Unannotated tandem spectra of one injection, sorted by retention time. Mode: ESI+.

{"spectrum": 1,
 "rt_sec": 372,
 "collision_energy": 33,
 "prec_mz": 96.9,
 "mz": [95.8,96.9],
 "ab": [9999,5273]}

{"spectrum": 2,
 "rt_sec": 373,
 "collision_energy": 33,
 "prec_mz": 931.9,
 "mz": [491.4,519.5,653.5,654.6,681.6,682.6,769.7,770.8],
 "ab": [626,315,9999,2636,4799,1274,986,363]}

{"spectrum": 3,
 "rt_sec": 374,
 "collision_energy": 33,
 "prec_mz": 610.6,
 "mz": [263.3,313.4,331.3,336.8,337.5,355.2,574.8,575.7,592.0,592.8,593.7],
 "ab": [528,9999,376,1067,4604,507,862,6147,379,1045,1750]}

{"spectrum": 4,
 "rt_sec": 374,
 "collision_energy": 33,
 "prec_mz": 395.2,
 "mz": [152.1,153.0,264.4,265.1],
 "ab": [341,9999,1041,2136]}

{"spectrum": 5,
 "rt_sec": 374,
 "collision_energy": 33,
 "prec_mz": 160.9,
 "mz": [128.9,143.1],
 "ab": [9999,602]}

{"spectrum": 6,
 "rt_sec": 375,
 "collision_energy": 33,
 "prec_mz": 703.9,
 "mz": [273.6,341.4,355.8,377.8,383.4,384.5,385.2,401.3,497.5,511.5,568.9,569.7,667.6,668.6,673.2,685.3,686.4],
 "ab": [321,330,449,343,1953,302,366,1894,332,466,685,363,2112,467,392,9999,1682]}

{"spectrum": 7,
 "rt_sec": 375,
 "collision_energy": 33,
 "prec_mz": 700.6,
 "mz": [357.3,358.4,375.3,429.4,430.5,537.3,664.3,665.7,681.5,682.9,683.6],
 "ab": [2529,799,537,4917,981,314,369,506,3142,3088,9999]}

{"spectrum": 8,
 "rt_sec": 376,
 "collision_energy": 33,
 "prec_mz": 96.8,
 "mz": [68.9,78.9,96.9],
 "ab": [148,72,9999]}

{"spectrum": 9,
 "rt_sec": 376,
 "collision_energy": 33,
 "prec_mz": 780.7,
 "mz": [481.5,483.6,500.4,502.4,507.5,509.7,519.5,520.6,524.0,590.6,591.6,617.5,743.8,744.8,745.8,760.8,761.5,763.5],
 "ab": [3610,5502,8759,4250,5278,8105,3620,8525,3986,3261,4033,4087,9467,3386,3964,3352,9999,7040]}

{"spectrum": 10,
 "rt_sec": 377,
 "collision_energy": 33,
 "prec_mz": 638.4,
 "mz": [221.1,229.5,251.6,273.6,295.6,337.3,339.4,341.2,355.9,377.9,385.1,503.1,601.7,602.7,603.7,619.8,620.7,621.8],
 "ab": [1860,1666,1714,1737,1598,5009,1919,8754,2156,1897,2314,9999,2676,2162,5527,4636,3867,1782]}

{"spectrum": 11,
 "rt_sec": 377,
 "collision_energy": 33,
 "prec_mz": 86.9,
 "mz": [86.9],
 "ab": [9999]}

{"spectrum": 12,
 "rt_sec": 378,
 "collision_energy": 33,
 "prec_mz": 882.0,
 "mz": [579.8,599.7,603.7,604.7,607.4,862.8,863.7],
 "ab": [529,329,9999,865,629,800,901]}

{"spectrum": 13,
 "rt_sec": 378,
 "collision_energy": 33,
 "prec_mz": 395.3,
 "mz": [153.0,264.4,265.0],
 "ab": [9999,828,2058]}

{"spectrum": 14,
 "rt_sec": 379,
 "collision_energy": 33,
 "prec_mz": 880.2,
 "mz": [341.3,577.8,601.5,619.3,619.9,761.4,780.8,782.8,801.7,833.4,835.2,836.2,847.4,851.7,857.0,860.6,861.6,862.7],
 "ab": [2046,2401,4101,2551,3430,2658,2832,2414,2522,9999,3144,2885,4875,2121,2406,6201,7060,2289]}

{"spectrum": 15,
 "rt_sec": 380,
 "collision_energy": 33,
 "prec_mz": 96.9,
 "mz": [68.9,96.8],
 "ab": [111,9999]}

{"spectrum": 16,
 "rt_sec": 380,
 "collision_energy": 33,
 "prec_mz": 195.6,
 "mz": [163.0,163.9,177.1,178.0,181.8],
 "ab": [2448,9999,748,684,446]}

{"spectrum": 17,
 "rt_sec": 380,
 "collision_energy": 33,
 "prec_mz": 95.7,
 "mz": [94.9,96.0],
 "ab": [7148,9999]}

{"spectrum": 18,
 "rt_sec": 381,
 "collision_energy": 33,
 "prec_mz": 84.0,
 "mz": [83.9],
 "ab": [9999]}

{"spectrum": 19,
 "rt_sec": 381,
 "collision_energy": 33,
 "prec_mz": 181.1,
 "mz": [132.0,133.1,134.0,135.0,147.8,149.1,162.2,163.1,164.2],
 "ab": [834,7695,9999,2373,709,2308,1094,6567,547]}

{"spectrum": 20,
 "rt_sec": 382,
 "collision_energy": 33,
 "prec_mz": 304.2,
 "mz": [199.1,286.9],
 "ab": [1841,9999]}

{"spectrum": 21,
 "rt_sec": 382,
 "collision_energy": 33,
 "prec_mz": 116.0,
 "mz": [83.1,83.8,86.9,96.9,115.9],
 "ab": [522,9999,300,1122,8246]}

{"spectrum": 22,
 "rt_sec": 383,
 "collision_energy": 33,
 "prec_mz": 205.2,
 "mz": [149.0,169.0,170.0,186.1,187.0,187.9],
 "ab": [802,1075,2815,6254,9999,661]}

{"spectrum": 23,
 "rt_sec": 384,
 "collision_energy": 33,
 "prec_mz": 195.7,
 "mz": [163.1,163.9],
 "ab": [552,9999]}

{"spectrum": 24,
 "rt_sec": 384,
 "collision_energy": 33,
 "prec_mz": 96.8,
 "mz": [95.8,97.0],
 "ab": [6171,9999]}

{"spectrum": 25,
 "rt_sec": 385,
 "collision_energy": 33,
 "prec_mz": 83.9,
 "mz": [83.8],
 "ab": [9999]}

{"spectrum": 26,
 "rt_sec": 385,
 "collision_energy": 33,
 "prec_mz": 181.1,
 "mz": [132.1,133.0,134.0,135.0,147.9,148.9,162.2,163.0,164.0],
 "ab": [665,7040,9999,2644,374,1268,1104,5156,471]}

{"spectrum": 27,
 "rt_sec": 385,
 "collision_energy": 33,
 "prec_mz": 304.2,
 "mz": [199.0,271.9,286.2,286.8],
 "ab": [1706,302,804,9999]}

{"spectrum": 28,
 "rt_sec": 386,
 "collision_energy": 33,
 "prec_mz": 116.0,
 "mz": [83.8,97.0,115.9],
 "ab": [9999,725,9623]}

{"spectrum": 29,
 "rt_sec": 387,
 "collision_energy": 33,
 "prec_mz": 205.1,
 "mz": [149.0,159.0,169.1,170.1,186.0,187.0,187.9],
 "ab": [878,457,1007,2512,6738,9999,746]}

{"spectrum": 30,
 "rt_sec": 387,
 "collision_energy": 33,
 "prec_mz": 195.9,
 "mz": [163.8,181.9],
 "ab": [9999,320]}

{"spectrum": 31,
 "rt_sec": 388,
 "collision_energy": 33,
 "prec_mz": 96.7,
 "mz": [95.9,96.9],
 "ab": [6303,9999]}

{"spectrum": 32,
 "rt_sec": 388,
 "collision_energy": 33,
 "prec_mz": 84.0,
 "mz": [83.8],
 "ab": [9999]}

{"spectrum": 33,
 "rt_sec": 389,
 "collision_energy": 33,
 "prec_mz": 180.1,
 "mz": [131.9,133.0,134.0,135.0,144.8,147.9,151.0,161.0,162.2,163.0],
 "ab": [1078,5571,5839,1286,382,515,397,745,1653,9999]}

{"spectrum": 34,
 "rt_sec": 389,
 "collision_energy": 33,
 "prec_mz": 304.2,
 "mz": [199.1,286.8],
 "ab": [1667,9999]}

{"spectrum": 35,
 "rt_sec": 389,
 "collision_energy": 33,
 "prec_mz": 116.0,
 "mz": [83.9,96.8,115.9],
 "ab": [9999,759,7670]}

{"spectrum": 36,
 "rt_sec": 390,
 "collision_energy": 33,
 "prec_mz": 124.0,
 "mz": [67.9,95.0,106.0,107.0,124.0],
 "ab": [538,330,568,9999,6855]}

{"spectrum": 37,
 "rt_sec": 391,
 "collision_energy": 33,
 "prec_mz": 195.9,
 "mz": [162.9,163.8,181.8],
 "ab": [473,9999,418]}

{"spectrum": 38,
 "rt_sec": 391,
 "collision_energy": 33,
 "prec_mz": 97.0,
 "mz": [95.9,96.9],
 "ab": [4394,9999]}

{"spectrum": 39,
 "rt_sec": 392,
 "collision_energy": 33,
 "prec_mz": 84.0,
 "mz": [83.1,83.9],
 "ab": [178,9999]}

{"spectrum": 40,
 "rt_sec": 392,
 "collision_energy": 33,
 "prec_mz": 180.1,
 "mz": [131.9,132.9,134.0,135.0,144.8,147.1,148.0,151.0,161.0,162.3,163.1],
 "ab": [1107,6015,5590,1339,330,378,435,307,840,2153,9999]}

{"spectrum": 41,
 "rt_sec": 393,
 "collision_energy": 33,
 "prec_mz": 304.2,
 "mz": [199.2,286.8],
 "ab": [1752,9999]}

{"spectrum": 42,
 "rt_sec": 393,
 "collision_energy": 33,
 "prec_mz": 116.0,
 "mz": [83.9,96.9,116.0],
 "ab": [9999,875,8476]}

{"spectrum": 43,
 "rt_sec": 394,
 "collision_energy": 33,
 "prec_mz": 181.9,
 "mz": [132.9,134.0,135.0,136.0,149.0,149.9,161.9,163.0,164.1],
 "ab": [4575,9999,4062,492,796,978,306,698,817]}

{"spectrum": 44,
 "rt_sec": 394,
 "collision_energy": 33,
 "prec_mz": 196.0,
 "mz": [163.9,181.9],
 "ab": [9999,330]}

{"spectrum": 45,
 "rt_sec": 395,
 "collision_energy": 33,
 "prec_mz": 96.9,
 "mz": [69.0,96.9],
 "ab": [91,9999]}

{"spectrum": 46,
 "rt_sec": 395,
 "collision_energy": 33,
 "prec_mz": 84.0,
 "mz": [83.9],
 "ab": [9999]}

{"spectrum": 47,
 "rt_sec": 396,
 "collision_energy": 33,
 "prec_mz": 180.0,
 "mz": [131.9,133.0,134.1,135.1,146.9,148.0,150.9,152.0,160.9,162.0,163.0],
 "ab": [999,5585,4863,1214,420,341,556,355,623,1389,9999]}

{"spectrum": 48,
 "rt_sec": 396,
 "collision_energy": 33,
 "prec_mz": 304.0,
 "mz": [199.1,285.9,286.9],
 "ab": [2206,1004,9999]}

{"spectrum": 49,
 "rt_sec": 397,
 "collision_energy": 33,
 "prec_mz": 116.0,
 "mz": [83.9,96.8,116.0],
 "ab": [9999,818,8686]}

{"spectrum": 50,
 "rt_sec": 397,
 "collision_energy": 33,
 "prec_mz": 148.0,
 "mz": [73.8,88.0,101.0,102.0,119.0,121.0,129.0,130.0,131.0],
 "ab": [588,341,1487,3672,424,821,6952,9999,2219]}

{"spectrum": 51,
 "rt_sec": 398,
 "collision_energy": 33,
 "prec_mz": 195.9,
 "mz": [163.9,181.8],
 "ab": [9999,441]}

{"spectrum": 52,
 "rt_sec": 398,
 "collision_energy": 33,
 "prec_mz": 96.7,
 "mz": [95.9,97.0],
 "ab": [4440,9999]}

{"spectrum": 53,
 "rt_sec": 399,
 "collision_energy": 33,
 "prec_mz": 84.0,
 "mz": [82.8,83.8],
 "ab": [105,9999]}

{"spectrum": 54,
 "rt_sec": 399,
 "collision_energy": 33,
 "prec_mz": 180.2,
 "mz": [132.0,132.9,134.0,135.0,151.1,161.2,162.1,163.1,180.1],
 "ab": [1185,7636,9999,2314,303,1077,1659,8793,312]}

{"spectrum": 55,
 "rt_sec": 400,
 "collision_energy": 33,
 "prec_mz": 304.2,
 "mz": [199.1,286.3,287.0],
 "ab": [2018,1434,9999]}

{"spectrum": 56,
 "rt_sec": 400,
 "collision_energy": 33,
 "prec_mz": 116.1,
 "mz": [83.8,86.8,96.9,115.9],
 "ab": [9999,316,919,8588]}

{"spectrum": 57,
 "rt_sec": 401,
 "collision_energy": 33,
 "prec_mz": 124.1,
 "mz": [67.9,95.0,106.9,123.9],
 "ab": [514,303,9999,6357]}

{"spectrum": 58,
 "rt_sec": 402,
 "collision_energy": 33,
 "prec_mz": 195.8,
 "mz": [163.9,181.7],
 "ab": [9999,487]}

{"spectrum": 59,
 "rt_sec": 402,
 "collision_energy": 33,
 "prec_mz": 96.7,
 "mz": [79.0,96.9],
 "ab": [87,9999]}

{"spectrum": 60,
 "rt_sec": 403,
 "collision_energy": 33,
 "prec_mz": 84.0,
 "mz": [54.9,83.8],
 "ab": [1,9999]}

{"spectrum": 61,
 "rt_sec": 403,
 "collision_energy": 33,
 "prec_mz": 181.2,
 "mz": [132.9,134.0,135.1,148.9,162.0,163.1,164.0],
 "ab": [7392,9999,2646,751,699,2614,427]}

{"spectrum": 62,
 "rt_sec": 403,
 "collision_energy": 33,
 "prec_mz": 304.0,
 "mz": [199.0,285.4,286.8],
 "ab": [2044,344,9999]}

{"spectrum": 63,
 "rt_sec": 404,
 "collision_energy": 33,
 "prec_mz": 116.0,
 "mz": [83.9,86.9,96.8,115.9],
 "ab": [9999,413,1333,7626]}

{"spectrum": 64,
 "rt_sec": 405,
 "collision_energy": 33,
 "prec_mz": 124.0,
 "mz": [67.8,95.0,106.5,107.1,123.9],
 "ab": [712,402,2505,9999,8759]}

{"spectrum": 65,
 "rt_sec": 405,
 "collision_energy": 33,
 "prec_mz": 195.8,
 "mz": [162.9,163.9,178.1,181.8],
 "ab": [835,9999,344,453]}

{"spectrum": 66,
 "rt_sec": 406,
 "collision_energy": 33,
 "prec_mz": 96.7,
 "mz": [78.8,97.0],
 "ab": [186,9999]}

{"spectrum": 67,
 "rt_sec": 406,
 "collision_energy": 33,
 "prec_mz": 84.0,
 "mz": [83.9],
 "ab": [9999]}

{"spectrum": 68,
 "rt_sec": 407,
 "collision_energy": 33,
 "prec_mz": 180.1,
 "mz": [132.0,133.0,134.0,135.0,146.9,151.1,161.1,162.2,163.1],
 "ab": [1434,6674,7465,1815,428,572,914,2077,9999]}

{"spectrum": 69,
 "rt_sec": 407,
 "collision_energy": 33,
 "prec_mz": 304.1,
 "mz": [199.1,286.4,287.0],
 "ab": [2195,1849,9999]}

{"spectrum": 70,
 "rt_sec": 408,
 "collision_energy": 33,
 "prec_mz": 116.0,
 "mz": [83.8,86.8,96.8,116.0],
 "ab": [9999,454,1361,7948]}

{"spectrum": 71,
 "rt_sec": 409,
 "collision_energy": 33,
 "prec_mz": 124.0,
 "mz": [67.8,105.9,106.9,123.9],
 "ab": [492,447,9999,6376]}

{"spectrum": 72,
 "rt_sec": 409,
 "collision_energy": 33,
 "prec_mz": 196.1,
 "mz": [163.0,163.9,177.0,178.0,179.1,181.9],
 "ab": [984,9999,425,475,360,464]}

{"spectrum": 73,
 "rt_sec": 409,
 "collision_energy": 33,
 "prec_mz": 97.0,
 "mz": [78.8,96.9],
 "ab": [135,9999]}

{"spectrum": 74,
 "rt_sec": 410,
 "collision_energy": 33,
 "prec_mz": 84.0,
 "mz": [82.9,83.9],
 "ab": [191,9999]}

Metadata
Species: Nicotiana tabacum
Strain: White Burley
Material: leaf
Method: LC-MS positive ion mode, Thermo LTQ
Data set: M-CMV infected Nicotiana tabacum
Repository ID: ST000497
